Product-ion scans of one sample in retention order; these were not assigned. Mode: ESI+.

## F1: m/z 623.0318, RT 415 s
idx|m/z|Relative
1|125.964|372
2|269.922|401
3|287.933|366
4|289.930|642
5|331.943|949
6|351.951|668
7|353.944|511
8|393.963|1926
9|413.971|1117
10|415.966|907
11|455.982|1778
12|457.977|601
13|475.989|1840
14|477.984|3153
15|478.982|413
16|540.003|8898
17|541.008|926
18|558.014|2568
19|623.032|10000

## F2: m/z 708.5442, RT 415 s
idx|m/z|Relative
1|69.033|70
2|109.072|67
3|144.041|94
4|149.106|87
5|158.939|52
6|162.052|235
7|165.106|62
8|166.057|81
9|180.065|227
10|184.056|55
11|192.066|55
12|222.081|61
13|223.116|56
14|245.210|71
15|250.199|62
16|277.085|94
17|278.232|52
18|305.080|52
19|323.095|621
20|324.097|107
21|438.196|67
22|450.968|65
23|503.152|55
24|548.441|55
25|552.259|52
26|591.209|79
27|601.251|55
28|627.385|52
29|651.513|87
30|669.465|55
31|672.525|101
32|690.539|278
33|691.542|160
34|692.539|70
35|705.454|67
36|708.541|10000

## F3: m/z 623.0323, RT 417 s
idx|m/z|Relative
1|289.930|492
2|331.943|991
3|351.951|789
4|353.945|422
5|373.957|402
6|393.962|1729
7|395.959|474
8|413.971|1277
9|415.966|1307
10|455.983|1622
11|457.979|604
12|475.990|2188
13|477.985|3536
14|478.982|446
15|540.004|8597
16|541.005|975
17|558.015|2745
18|623.031|10000

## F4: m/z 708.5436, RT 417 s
idx|m/z|Relative
1|127.010|69
2|129.073|76
3|144.039|111
4|147.091|77
5|162.053|225
6|163.093|66
7|180.064|305
8|181.067|84
9|192.067|100
10|201.143|88
11|222.080|126
12|277.085|249
13|323.094|1030
14|324.098|191
15|651.391|64
16|661.642|64
17|672.523|117
18|690.530|264
19|691.529|116
20|692.538|75
21|705.526|69
22|706.477|83
23|708.544|10000

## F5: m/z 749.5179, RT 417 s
idx|m/z|Relative
1|95.052|1131
2|100.008|1037
3|109.071|1847
4|134.018|1707
5|149.030|1074
6|180.010|1292
7|260.068|914
8|265.203|1301
9|270.229|2318
10|282.226|1037
11|313.264|1093
12|336.247|1037
13|346.254|1235
14|347.248|999
15|362.219|1235
16|380.236|1282
17|407.242|1489
18|425.254|952
19|426.237|1122
20|443.273|1583
21|461.281|1753
22|479.290|10000
23|480.291|2008
24|549.353|1122
25|574.444|1084
26|590.448|1197
27|661.474|1593
28|662.476|1197
29|713.492|1895
30|731.508|3572
31|732.506|1603
32|733.468|1932
33|734.466|1254
34|746.459|1479
35|747.521|1461
36|749.523|2432

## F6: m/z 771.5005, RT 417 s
idx|m/z|Relative
1|161.113|562
2|184.055|983
3|213.107|793
4|330.167|760
5|333.234|579
6|596.229|628
7|607.435|545
8|656.473|719
9|681.490|612
10|697.412|637
11|699.456|2389
12|701.460|1033
13|713.429|620
14|715.485|728
15|716.486|570
16|753.495|694
17|768.503|2603
18|769.497|1727
19|771.495|10000

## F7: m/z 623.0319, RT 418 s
idx|m/z|Relative
1|289.930|564
2|329.947|414
3|331.942|889
4|351.949|791
5|353.947|437
6|373.956|433
7|393.964|1921
8|413.972|1286
9|415.965|1307
10|455.982|1877
11|457.979|632
12|475.988|1940
13|477.986|3332
14|478.985|428
15|540.003|8536
16|541.007|897
17|558.016|3225
18|623.031|10000

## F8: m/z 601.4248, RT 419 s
idx|m/z|Relative
1|105.039|2952
2|107.054|2781
3|109.070|4226
4|119.056|10000
5|121.073|8047
6|131.058|4478
7|133.074|6401
8|135.053|7178
9|135.090|2749
10|137.070|3135
11|143.059|3105
12|145.075|9849
13|147.055|9404
14|147.092|3364
15|149.070|3777
16|157.077|5107
17|159.056|3254
18|159.092|3489
19|161.072|6255
20|169.078|3352
21|171.093|5649
22|173.109|4421
23|175.125|3081
24|185.075|2214
25|185.111|3020
26|187.090|2681
27|195.096|2915
28|197.112|3979
29|199.091|2576
30|199.128|3264
31|201.108|3381
32|209.113|2454
33|211.129|2502
34|212.100|2551
35|213.109|4170
36|293.180|2546

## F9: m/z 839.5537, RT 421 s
idx|m/z|Relative
1|313.267|86
2|365.218|53
3|497.302|107
4|513.299|75
5|514.302|53
6|515.314|179
7|516.332|54
8|741.478|54
9|837.536|381
10|839.553|10000

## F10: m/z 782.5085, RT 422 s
idx|m/z|Relative
1|84.994|411
2|95.055|378
3|112.992|389
4|123.089|506
5|140.991|546
6|149.107|794
7|157.062|337
8|159.004|1980
9|159.091|558
10|163.125|1543
11|174.016|2083
12|175.127|329
13|177.140|383
14|191.158|1954
15|193.172|385
16|203.164|426
17|205.177|423
18|217.178|555
19|220.027|10000
20|221.032|586
21|231.193|1089
22|245.209|375
23|335.247|560
24|395.357|538
25|473.409|402
26|491.418|434
27|493.273|362
28|509.431|932
29|510.431|383
30|527.444|1956
31|528.443|825
32|545.453|1224
33|546.459|477
34|746.482|348
35|748.485|312
36|779.557|335

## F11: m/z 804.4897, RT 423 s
idx|m/z|Relative
1|100.989|57
2|117.041|68
3|162.054|87
4|313.260|63
5|495.290|80
6|549.262|116
7|550.278|51
8|585.448|175
9|586.450|76
10|669.442|54
11|743.474|286
12|744.483|84
13|745.487|93
14|801.481|1082
15|802.486|485
16|802.585|52
17|804.490|10000

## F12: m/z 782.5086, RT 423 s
idx|m/z|Relative
1|84.995|452
2|95.052|450
3|109.071|391
4|112.993|350
5|123.089|377
6|129.027|410
7|137.105|450
8|140.992|577
9|147.092|443
10|149.108|752
11|159.004|1810
12|163.125|1277
13|174.018|2426
14|175.126|593
15|177.018|471
16|177.142|468
17|191.159|2090
18|192.160|508
19|203.159|573
20|205.178|732
21|217.173|551
22|220.027|10000
23|221.030|947
24|231.194|779
25|299.223|327
26|335.248|875
27|491.257|321
28|491.417|521
29|493.274|378
30|509.429|531
31|527.445|1959
32|528.447|864
33|545.455|1077
34|546.459|442
35|729.476|341
36|746.480|338

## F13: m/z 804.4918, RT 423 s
idx|m/z|Relative
1|242.014|50
2|313.259|65
3|451.266|50
4|549.261|69
5|585.453|237
6|586.464|73
7|627.461|88
8|628.460|81
9|743.474|256
10|744.475|201
11|745.483|57
12|801.476|436
13|802.489|222
14|802.565|55
15|804.491|10000

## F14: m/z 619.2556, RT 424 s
idx|m/z|Relative
1|125.963|356
2|269.922|448
3|274.919|287
4|287.935|324
5|289.931|628
6|290.915|406
7|291.925|342
8|292.908|286
9|311.936|297
10|329.949|303
11|331.944|1166
12|349.953|316
13|351.949|723
14|353.946|405
15|391.969|464
16|393.962|1993
17|395.958|334
18|413.970|1366
19|415.967|1218
20|416.953|318
21|455.982|1948
22|457.979|531
23|475.989|1959
24|477.985|3767
25|478.976|323
26|500.216|925
27|501.225|864
28|531.202|297
29|540.004|10000
30|541.006|879
31|545.215|2820
32|546.218|988
33|558.015|3777
34|560.238|651
35|602.023|331
36|619.254|4033

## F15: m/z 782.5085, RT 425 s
idx|m/z|Relative
1|140.041|964
2|140.991|489
3|147.093|635
4|149.107|571
5|159.005|866
6|163.124|1039
7|173.109|424
8|174.017|1350
9|177.142|477
10|191.158|1066
11|193.172|502
12|220.027|6670
13|221.031|573
14|313.260|944
15|370.197|422
16|401.293|10000
17|402.296|2302
18|403.303|477
19|412.253|1328
20|478.300|508
21|491.261|1403
22|493.274|3027
23|494.275|522
24|495.283|566
25|527.443|1263
26|528.451|662
27|533.269|4033
28|534.272|775
29|535.275|624
30|545.456|551
31|623.433|446
32|779.484|2063
33|779.620|1354
34|780.500|899
35|780.615|704
36|782.504|1375

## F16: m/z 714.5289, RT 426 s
idx|m/z|Relative
1|121.073|743
2|125.068|742
3|135.090|1173
4|139.085|1614
5|143.080|919
6|149.108|1320
7|153.102|1942
8|157.098|1044
9|163.125|1207
10|167.120|1759
11|171.115|1201
12|177.141|1626
13|181.137|1497
14|185.133|1246
15|191.158|1181
16|195.154|1223
17|199.149|1390
18|205.175|950
19|209.170|1271
20|213.166|842
21|219.192|1037
22|223.188|1346
23|227.183|1034
24|237.205|859
25|241.199|745
26|251.222|1005
27|255.216|1166
28|265.237|735
29|269.234|732
30|296.246|776
31|303.293|4587
32|304.295|1034
33|321.303|10000
34|322.307|2358
35|339.315|6880
36|340.318|2482

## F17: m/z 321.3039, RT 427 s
idx|m/z|Relative
1|67.017|1017
2|69.032|1400
3|71.048|1111
4|79.020|1182
5|81.035|5635
6|83.051|5596
7|85.031|618
8|85.067|657
9|91.020|712
10|93.037|2903
11|95.053|10000
12|97.069|7534
13|107.054|4702
14|109.070|4021
15|111.048|1237
16|111.087|2316
17|121.073|6055
18|123.088|2778
19|125.110|641
20|133.075|626
21|135.090|4209
22|136.060|618
23|136.093|610
24|137.105|1941
25|139.087|1088
26|149.105|4226
27|151.127|524
28|163.125|1964
29|177.142|1127
30|201.077|696
31|205.175|548
32|233.210|798
33|251.102|657
34|303.293|2379
35|304.299|673
36|321.302|3865

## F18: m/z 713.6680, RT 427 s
idx|m/z|Relative
1|121.072|1219
2|135.090|1984
3|139.085|2312
4|149.107|1772
5|153.103|2224
6|163.124|2059
7|167.119|1685
8|177.142|1495
9|181.137|2559
10|185.132|1305
11|191.157|1251
12|195.154|1733
13|199.151|1322
14|205.175|1145
15|209.171|1494
16|213.167|1192
17|223.187|1298
18|227.182|1329
19|251.221|1179
20|255.217|1133
21|269.230|1115
22|303.292|4692
23|304.294|1774
24|321.304|9678
25|322.308|2197
26|339.315|6929
27|340.316|1515
28|599.285|9800
29|600.288|2979
30|630.305|4080
31|631.308|1236
32|657.293|10000
33|658.295|3918
34|685.287|5562
35|686.293|2185
36|699.481|1305

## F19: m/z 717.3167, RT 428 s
idx|m/z|Relative
1|130.023|163
2|140.008|524
3|158.021|546
4|176.032|2247
5|278.232|154
6|401.295|162
7|469.184|191
8|501.213|432
9|502.209|179
10|513.173|511
11|514.184|226
12|515.171|160
13|525.209|226
14|543.219|247
15|599.287|10000
16|600.289|4937
17|601.288|2629
18|602.289|668
19|629.231|246
20|630.306|3665
21|631.311|1622
22|632.309|867
23|633.309|380
24|642.275|191
25|643.287|157
26|657.294|3704
27|658.298|1993
28|659.297|1136
29|660.289|273
30|685.290|5264
31|686.290|3242
32|687.294|1418
33|688.294|221
34|699.486|206
35|715.494|361
36|717.323|553

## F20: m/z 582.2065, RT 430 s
idx|m/z|Relative
1|109.072|1465
2|145.077|1135
3|149.020|3938
4|157.076|1207
5|167.033|1974
6|173.112|917
7|185.108|1600
8|195.097|1232
9|209.114|955
10|213.147|927
11|223.047|8555
12|224.049|936
13|225.023|2852
14|239.079|1246
15|251.164|1198
16|266.983|1615
17|277.182|1445
18|281.038|3687
19|282.041|931
20|284.997|3462
21|285.997|1077
22|299.051|8452
23|300.049|4336
24|301.046|1445
25|344.967|1339
26|345.963|955
27|355.059|10000
28|356.063|5601
29|357.060|1829
30|359.018|1644
31|371.092|3137
32|372.094|1212
33|415.029|1217
34|541.119|2842
35|542.120|1101
36|549.248|2343

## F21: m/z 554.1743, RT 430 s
idx|m/z|Relative
1|73.011|761
2|91.025|220
3|149.019|345
4|167.032|289
5|207.012|925
6|208.013|196
7|223.046|8262
8|224.046|1711
9|225.026|4336
10|226.026|888
11|227.021|480
12|266.984|1693
13|267.985|381
14|268.974|329
15|281.037|2153
16|282.039|565
17|283.032|336
18|284.996|4285
19|285.996|1045
20|286.995|654
21|288.039|304
22|297.069|526
23|299.049|5928
24|300.049|1744
25|301.047|1009
26|303.009|468
27|341.009|261
28|355.061|10000
29|356.061|3408
30|357.059|1938
31|358.059|329
32|359.020|536
33|371.092|1617
34|372.093|525
35|373.079|530
36|374.073|173

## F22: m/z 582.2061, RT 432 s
idx|m/z|Relative
1|107.055|1548
2|109.070|10000
3|119.056|2805
4|121.072|2019
5|133.075|2220
6|143.060|1504
7|145.076|2576
8|157.076|2761
9|159.093|1532
10|161.071|2128
11|169.076|1656
12|171.094|2394
13|183.096|2068
14|185.112|3796
15|195.097|1527
16|197.114|2084
17|209.113|1862
18|221.113|2015
19|223.045|4268
20|235.131|1665
21|237.147|1613
22|251.163|5889
23|252.167|1644
24|261.146|1749
25|265.181|1653
26|275.168|1600
27|277.180|3853
28|281.037|1464
29|284.996|2052
30|299.050|4700
31|331.232|1733
32|355.059|6411
33|356.061|1705
34|357.058|1851
35|371.092|2378
36|411.263|1641

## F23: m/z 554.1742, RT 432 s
idx|m/z|Relative
1|73.011|964
2|91.025|275
3|149.020|511
4|167.033|461
5|207.013|1022
6|223.046|8423
7|224.046|1753
8|225.025|5405
9|226.027|944
10|227.023|491
11|266.985|2010
12|267.986|362
13|268.971|403
14|281.038|2522
15|282.038|785
16|283.032|297
17|284.996|4775
18|285.997|1420
19|286.996|799
20|297.069|696
21|299.049|7002
22|300.049|1840
23|301.048|1027
24|302.046|207
25|303.007|526
26|341.009|267
27|355.061|10000
28|356.061|3345
29|357.059|2296
30|358.059|279
31|359.020|667
32|360.021|208
33|371.092|1400
34|372.094|548
35|373.077|463
36|375.072|211

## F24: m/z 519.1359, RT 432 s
idx|m/z|Relative
1|73.010|620
2|147.040|1290
3|149.019|3330
4|150.020|322
5|151.018|222
6|167.032|2773
7|168.034|663
8|169.035|243
9|207.010|235
10|221.067|323
11|223.046|327
12|225.024|1252
13|227.003|246
14|239.076|845
15|265.005|259
16|281.037|3848
17|282.036|1141
18|283.023|987
19|285.001|330
20|299.049|10000
21|300.050|2317
22|301.048|751
23|326.953|743
24|328.950|195
25|341.007|385
26|344.968|1960
27|345.970|745
28|346.963|641
29|355.060|415
30|359.019|930
31|360.022|385
32|362.979|304
33|399.002|196
34|415.030|948
35|416.034|285
36|417.029|333

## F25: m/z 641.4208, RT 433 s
idx|m/z|Relative
1|109.070|3306
2|119.057|1262
3|121.073|838
4|135.055|927
5|145.079|681
6|149.071|671
7|157.076|676
8|159.054|1032
9|173.109|1006
10|195.098|671
11|207.098|618
12|209.114|712
13|215.126|1179
14|222.117|702
15|235.131|660
16|251.165|3113
17|260.142|754
18|263.163|1011
19|277.179|1037
20|321.200|618
21|330.209|618
22|339.212|1032
23|465.226|1085
24|480.250|1461
25|521.252|1063
26|565.243|10000
27|566.245|3352
28|567.248|1342
29|580.266|2830
30|581.270|1048
31|581.396|1267
32|607.242|854
33|638.394|933
34|638.441|822
35|639.282|8701
36|639.399|1660

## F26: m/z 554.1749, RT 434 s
idx|m/z|Relative
1|73.010|731
2|91.025|401
3|149.019|335
4|167.031|197
5|207.014|1042
6|208.015|192
7|223.046|7866
8|224.047|1448
9|225.026|4309
10|226.025|844
11|227.021|604
12|266.985|1667
13|267.986|476
14|268.985|380
15|281.038|2091
16|282.039|511
17|283.034|289
18|284.995|4517
19|285.996|904
20|286.992|599
21|297.070|464
22|299.049|6147
23|300.049|1738
24|301.046|694
25|303.007|359
26|304.007|204
27|339.024|207
28|355.060|10000
29|356.060|3625
30|357.058|2203
31|358.059|259
32|359.021|551
33|360.020|205
34|371.092|1481
35|372.091|482
36|373.082|512

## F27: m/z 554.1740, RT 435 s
idx|m/z|Relative
1|73.011|562
2|91.023|187
3|140.044|184
4|207.013|1222
5|208.013|201
6|223.046|7603
7|224.046|1603
8|225.025|5063
9|226.026|858
10|227.022|414
11|266.984|1611
12|267.984|400
13|268.973|225
14|281.037|2395
15|282.038|714
16|283.034|442
17|284.996|5186
18|285.996|1062
19|286.994|779
20|287.994|232
21|297.071|364
22|298.073|222
23|299.049|6318
24|300.049|1737
25|301.047|886
26|303.009|422
27|355.060|10000
28|356.061|3142
29|357.059|1785
30|358.059|386
31|359.021|409
32|360.023|196
33|361.018|185
34|371.093|1362
35|372.094|630
36|373.086|322

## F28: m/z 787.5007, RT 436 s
idx|m/z|Relative
1|107.054|77
2|140.042|117
3|147.091|62
4|216.906|62
5|259.188|166
6|260.195|67
7|275.189|111
8|309.229|138
9|313.263|81
10|317.199|85
11|357.182|60
12|381.197|98
13|405.194|67
14|437.184|75
15|438.268|138
16|439.279|85
17|473.308|112
18|483.312|77
19|493.272|826
20|494.277|282
21|495.274|67
22|509.266|93
23|520.296|72
24|526.466|60
25|535.287|956
26|536.286|251
27|625.447|83
28|637.423|81
29|711.495|93
30|716.387|94
31|717.425|67
32|783.462|66
33|784.483|353
34|785.147|84
35|785.490|393
36|787.500|10000

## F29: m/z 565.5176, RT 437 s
idx|m/z|Relative
1|93.038|2394
2|95.055|1342
3|107.053|2758
4|109.072|2177
5|119.056|2721
6|121.070|3436
7|123.087|1306
8|133.074|3133
9|135.091|1524
10|142.910|1439
11|145.077|6326
12|147.090|2153
13|149.106|1584
14|159.095|2177
15|169.075|1282
16|171.097|2093
17|173.110|1814
18|175.126|2986
19|184.104|2007
20|191.121|1500
21|197.112|2685
22|199.129|1814
23|201.145|1500
24|223.131|2238
25|237.146|1246
26|265.235|2213
27|270.183|1524
28|285.131|1668
29|420.224|1415
30|452.218|2093
31|503.243|8029
32|504.245|2564
33|521.248|6047
34|522.253|1766
35|562.124|4609
36|563.126|10000

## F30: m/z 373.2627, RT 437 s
idx|m/z|Relative
1|73.011|485
2|91.024|522
3|92.025|235
4|149.021|975
5|150.998|371
6|157.081|215
7|167.034|266
8|173.081|204
9|191.089|198
10|226.024|213
11|228.983|235
12|231.025|198
13|250.951|519
14|265.003|374
15|266.007|295
16|266.984|2072
17|267.987|414
18|268.963|1582
19|269.967|436
20|270.971|207
21|274.847|201
22|281.035|688
23|283.017|337
24|284.020|309
25|284.996|4221
26|285.996|1023
27|286.991|425
28|299.049|1910
29|300.050|502
30|301.048|298
31|302.043|218
32|355.065|592
33|373.262|10000

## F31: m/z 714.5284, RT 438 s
idx|m/z|Relative
1|112.046|573
2|149.031|2395
3|235.189|2419
4|252.217|1991
5|261.205|578
6|278.234|5488
7|279.234|1298
8|296.247|3896
9|297.248|1047
10|320.246|602
11|364.237|1013
12|364.271|569
13|365.273|584
14|391.252|553
15|408.279|1071
16|409.263|2876
17|410.264|906
18|426.289|1685
19|427.279|1137
20|444.301|1875
21|512.444|1287
22|530.456|3901
23|531.458|1387
24|548.465|3513
25|549.468|1814
26|566.476|1476
27|567.474|586
28|636.424|974
29|660.498|1613
30|661.494|1157
31|678.507|6328
32|679.509|2871
33|696.518|10000
34|697.522|4507
35|698.525|792
36|714.523|702

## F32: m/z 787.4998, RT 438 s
idx|m/z|Relative
1|123.093|189
2|133.076|197
3|135.090|233
4|139.085|263
5|147.092|227
6|231.104|216
7|273.125|200
8|293.133|282
9|310.919|208
10|313.263|222
11|339.242|293
12|345.193|183
13|351.165|189
14|370.207|304
15|373.259|583
16|381.197|709
17|433.289|359
18|437.192|381
19|438.196|189
20|438.268|706
21|493.274|660
22|494.281|301
23|512.153|186
24|535.289|501
25|628.523|186
26|636.428|287
27|637.432|364
28|639.468|230
29|717.379|216
30|727.510|285
31|752.472|274
32|771.493|301
33|783.501|381
34|784.505|2476
35|785.504|1235
36|787.501|10000

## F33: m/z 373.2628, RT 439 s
idx|m/z|Relative
1|73.011|3086
2|80.914|577
3|91.022|502
4|149.018|1106
5|151.001|1058
6|167.032|651
7|183.095|529
8|252.954|516
9|265.005|475
10|266.985|3467
11|267.980|1058
12|268.971|2130
13|269.967|732
14|270.961|563
15|281.039|2266
16|283.020|583
17|284.995|6475
18|285.997|2903
19|286.996|977
20|299.047|2532
21|300.047|801
22|301.045|611
23|303.013|699
24|355.059|902
25|373.263|10000

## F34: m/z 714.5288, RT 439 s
idx|m/z|Relative
1|95.055|881
2|149.030|3096
3|235.188|3096
4|252.219|2710
5|253.218|776
6|261.207|960
7|278.234|8379
8|279.236|1328
9|296.247|6558
10|297.245|1113
11|320.246|2194
12|364.242|1318
13|392.234|770
14|408.277|1606
15|409.262|3486
16|410.265|1243
17|426.290|1458
18|427.275|1731
19|444.303|2498
20|512.441|2190
21|513.447|1302
22|530.455|3845
23|531.457|1521
24|548.464|4094
25|549.466|1686
26|566.474|2219
27|636.424|995
28|660.496|2549
29|661.496|1401
30|678.505|6479
31|679.504|3154
32|680.508|903
33|696.518|10000
34|697.521|4285
35|698.527|1366
36|714.533|1027

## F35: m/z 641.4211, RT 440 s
idx|m/z|Relative
1|105.040|1572
2|107.055|1398
3|109.071|8003
4|119.057|2362
5|121.071|1743
6|131.058|1307
7|135.053|3958
8|143.060|1506
9|145.075|1958
10|147.055|6367
11|149.071|10000
12|157.077|3013
13|159.056|4307
14|161.073|2233
15|169.079|1766
16|171.095|1617
17|173.073|3413
18|173.110|1740
19|179.086|1593
20|183.094|1952
21|197.111|2341
22|199.091|1486
23|199.129|2542
24|209.113|1774
25|213.109|1426
26|215.125|7588
27|216.126|1283
28|221.115|1492
29|237.147|1328
30|249.148|1721
31|263.128|1531
32|263.164|1559
33|275.153|2045
34|411.264|1416
35|625.223|1482
36|641.431|1958

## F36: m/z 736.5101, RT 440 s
idx|m/z|Relative
1|85.030|348
2|251.187|580
3|309.232|453
4|321.231|283
5|325.223|595
6|325.264|287
7|364.234|327
8|381.288|2086
9|382.293|406
10|523.317|279
11|559.432|700
12|588.454|936
13|589.458|312
14|591.261|410
15|606.477|385
16|607.474|327
17|629.479|323
18|630.487|330
19|645.482|1615
20|646.483|453
21|647.497|2250
22|648.490|914
23|649.390|283
24|657.494|385
25|663.483|421
26|669.456|327
27|681.413|4097
28|682.410|1060
29|701.475|1234
30|716.491|323
31|719.485|1277
32|720.488|1720
33|721.507|352
34|733.500|1379
35|734.499|1201
36|736.508|10000

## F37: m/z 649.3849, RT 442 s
idx|m/z|Relative
1|75.009|343
2|110.076|320
3|121.073|361
4|147.092|352
5|159.093|411
6|181.100|361
7|187.124|329
8|205.138|329
9|257.087|393
10|323.182|521
11|559.414|338
12|583.389|612
13|590.428|338
14|613.409|7856
15|614.408|3706
16|615.413|790
17|619.395|873
18|620.416|406
19|646.471|315
20|647.428|840
21|649.386|10000

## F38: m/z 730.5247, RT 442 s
idx|m/z|Relative
1|149.031|4880
2|198.020|891
3|231.194|905
4|235.187|3213
5|252.217|5830
6|253.216|1047
7|259.192|1243
8|266.233|1348
9|276.219|2417
10|294.229|1960
11|312.241|2744
12|318.234|1345
13|328.238|906
14|362.224|1207
15|407.249|1744
16|424.274|2500
17|425.261|3062
18|442.285|1724
19|460.298|2120
20|461.285|1254
21|479.293|917
22|494.281|1067
23|510.426|959
24|518.455|1095
25|546.449|2037
26|564.461|1313
27|580.457|976
28|676.492|5640
29|677.490|2888
30|694.502|7729
31|695.501|4541
32|696.494|1121
33|712.513|10000
34|713.505|9507
35|714.505|3474
36|715.505|923

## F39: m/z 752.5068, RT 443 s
idx|m/z|Relative
1|171.016|111
2|576.461|894
3|577.469|230
4|592.456|667
5|593.453|228
6|594.463|73
7|604.461|115
8|620.463|139
9|622.466|776
10|623.470|249
11|624.487|107
12|638.458|726
13|639.467|130
14|640.479|71
15|645.488|136
16|661.478|131
17|662.479|86
18|663.494|2240
19|664.497|905
20|665.503|181
21|673.486|103
22|674.479|106
23|679.501|124
24|691.484|83
25|708.532|95
26|709.520|81
27|717.470|282
28|718.478|125
29|719.475|80
30|734.494|116
31|735.481|1661
32|736.485|844
33|737.486|179
34|749.544|1155
35|750.544|617
36|752.506|10000

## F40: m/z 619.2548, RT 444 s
idx|m/z|Relative
1|269.922|193
2|289.931|292
3|290.914|278
4|291.924|240
5|329.948|190
6|331.943|556
7|333.937|169
8|351.950|484
9|353.947|244
10|373.956|222
11|393.965|1038
12|395.960|161
13|413.971|616
14|415.966|629
15|455.983|789
16|457.979|320
17|475.990|1038
18|477.985|1882
19|478.976|171
20|497.196|165
21|499.206|147
22|500.218|218
23|527.208|181
24|540.004|4995
25|541.005|452
26|545.251|328
27|557.217|291
28|558.015|1569
29|558.222|270
30|559.230|426
31|560.236|336
32|561.242|144
33|573.247|239
34|605.276|289
35|617.239|6855
36|619.255|10000

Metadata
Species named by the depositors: Rivulariaceae
Instrument: maXis
Study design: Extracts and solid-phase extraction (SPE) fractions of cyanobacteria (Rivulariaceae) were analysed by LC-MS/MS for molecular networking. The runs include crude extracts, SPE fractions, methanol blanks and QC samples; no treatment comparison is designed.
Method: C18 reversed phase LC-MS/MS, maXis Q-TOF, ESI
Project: Cyanobacteria extracts and fractions - LC-MSMS
Repository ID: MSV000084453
